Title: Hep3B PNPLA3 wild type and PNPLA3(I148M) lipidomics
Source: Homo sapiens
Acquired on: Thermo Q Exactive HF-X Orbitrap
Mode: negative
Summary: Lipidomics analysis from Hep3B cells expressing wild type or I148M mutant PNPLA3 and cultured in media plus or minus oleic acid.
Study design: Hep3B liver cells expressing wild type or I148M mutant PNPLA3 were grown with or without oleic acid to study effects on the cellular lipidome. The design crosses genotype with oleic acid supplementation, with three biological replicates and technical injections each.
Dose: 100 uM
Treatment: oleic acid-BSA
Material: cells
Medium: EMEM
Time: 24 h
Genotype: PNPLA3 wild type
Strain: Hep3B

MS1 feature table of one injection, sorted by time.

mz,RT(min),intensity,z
214.134,10.32,1.6e5,-
674.476,10.32,1.4e5,-
499.435,10.32,6.6e4,-
762.887,10.33,1.5e5,-
236.105,10.33,1.0e5,-
966.470,10.33,8.6e4,-
221.154,10.33,8.5e4,-
960.454,10.35,1.1e5,-
1549.008,10.35,7.7e4,-
898.482,10.36,3.3e5,1
813.550,10.36,2.9e5,-
815.508,10.36,2.3e5,1
768.680,10.36,1.7e5,-
756.410,10.36,1.7e5,-
762.114,10.36,1.7e5,-
1568.069,10.36,1.1e5,1
681.614,10.36,1.0e5,-
815.651,10.38,2.4e5,-
785.531,10.38,2.1e5,-
735.581,10.38,1.9e5,-
1511.029,10.38,1.5e5,1
722.587,10.38,1.4e5,-
876.495,10.38,1.3e5,-
293.176,10.39,3.9e5,1
892.465,10.39,2.5e5,1
411.384,10.39,1.3e5,-
702.507,10.39,1.1e5,-
877.580,10.39,9.4e4,-
1537.046,10.40,3.0e5,1
544.450,10.40,1.5e5,-
694.481,10.40,8.6e4,-
248.953,10.40,6.8e4,-
1094.684,10.42,2.1e5,1
571.469,10.42,1.9e5,-
798.650,10.42,1.1e5,-
700.621,10.42,8.6e4,-
773.917,10.43,2.1e5,-
721.586,10.43,2.0e5,-
1283.012,10.43,1.7e5,-
951.522,10.43,1.6e5,-
280.983,10.43,6.2e4,-
508.473,10.45,2.5e5,1
728.603,10.45,1.3e5,-
714.501,10.45,1.0e5,-
482.335,10.45,7.9e4,-
847.534,10.46,4.1e5,-
1458.148,10.46,3.3e5,1
823.624,10.48,2.5e5,-
760.559,10.48,2.4e5,-
953.537,10.48,2.3e5,-
1660.084,10.48,1.9e5,-
816.655,10.48,1.4e5,-
222.878,10.48,1.1e5,-
859.586,10.49,2.6e5,1
795.588,10.49,2.0e5,-
773.666,10.49,1.6e5,-
701.496,10.49,1.4e5,-
767.265,10.49,1.3e5,-
816.608,10.49,1.3e5,-
779.839,10.51,3.5e5,-
903.492,10.51,3.5e5,1
226.978,10.51,3.4e5,-
743.594,10.51,2.4e5,1
768.294,10.51,1.7e5,-
699.617,10.51,1.6e5,-
780.857,10.51,1.6e5,-
977.495,10.51,1.4e5,-
271.016,10.51,1.4e5,-
212.910,10.51,1.1e5,-
727.600,10.52,2.8e5,-
453.431,10.52,1.7e5,-
397.368,10.52,1.6e5,-
297.153,10.52,1.1e5,-
483.442,10.52,9.8e4,-
216.879,10.52,9.0e4,-
299.919,10.54,4.0e5,-
767.305,10.54,3.6e5,-
701.584,10.54,3.2e5,1
773.159,10.54,3.0e5,1
1570.055,10.54,2.3e5,1
887.514,10.54,1.2e5,-
1529.078,10.54,8.7e4,-
773.118,10.55,2.8e5,-
1474.143,10.55,1.8e5,1
873.458,10.55,1.5e5,-
219.878,10.55,9.9e4,-
843.528,10.57,2.7e5,-
1544.084,10.57,1.8e5,-
1517.084,10.57,9.2e4,-
897.551,10.58,3.9e5,1
741.647,10.60,3.7e5,-
742.634,10.60,1.9e5,-
748.489,10.63,2.9e5,-
747.172,10.63,2.7e5,1
737.538,10.63,2.3e5,1
861.545,10.63,2.1e5,1
877.524,10.64,3.9e5,1
764.555,10.64,1.8e5,-
831.528,10.64,1.6e5,-
835.534,10.64,1.2e5,-
